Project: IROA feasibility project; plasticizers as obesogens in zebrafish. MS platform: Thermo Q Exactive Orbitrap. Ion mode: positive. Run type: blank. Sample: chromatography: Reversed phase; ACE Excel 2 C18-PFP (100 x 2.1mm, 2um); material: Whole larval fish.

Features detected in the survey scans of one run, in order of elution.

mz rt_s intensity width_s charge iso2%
154.087 459 7.1e4 2 - -
125.083 460 3.3e5 2 - -
130.966 460 3.2e5 217 - -
76.030 460 2.6e5 1 - -
200.104 460 1.5e5 2 - -
197.102 460 1.5e5 2 - -
124.084 460 1.3e5 2 - -
422.236 460 1.1e5 2 - -
138.091 460 1.1e5 2 - -
453.241 460 1.1e5 2 - -
168.121 460 9.5e4 1 - -
248.124 460 9.3e4 2 - -
167.109 460 9.1e4 2 - -
189.077 460 6.9e4 2 - -
215.802 460 6.0e4 2 - -
148.057 460 2.3e5 2 - -
153.105 460 2.2e5 2 - -
181.097 460 1.5e5 2 - -
268.127 460 1.2e5 1 - -
75.030 460 1.1e5 1 - -
164.561 460 1.1e5 2 - -
113.035 460 8.9e4 2 - -
235.106 460 8.6e4 2 - -
152.098 460 8.3e4 2 - -
97.028 460 7.4e4 1 - -
156.561 460 6.8e4 2 - -
140.107 460 6.5e4 2 - -
185.121 460 5.4e4 2 - -
117.066 460 3.6e4 2 - -
232.130 460 2.0e5 2 - -
227.130 460 1.3e5 2 - -
211.117 460 9.8e4 2 - -
168.093 460 9.7e4 1 - -
469.206 460 6.5e4 2 - -
94.546 460 6.5e4 1 - -
70.514 460 5.8e4 6 - -
194.175 460 5.7e4 3 - -
183.140 460 5.5e4 2 - -
145.555 460 5.2e4 1 - -
109.022 460 1.1e5 141 - -
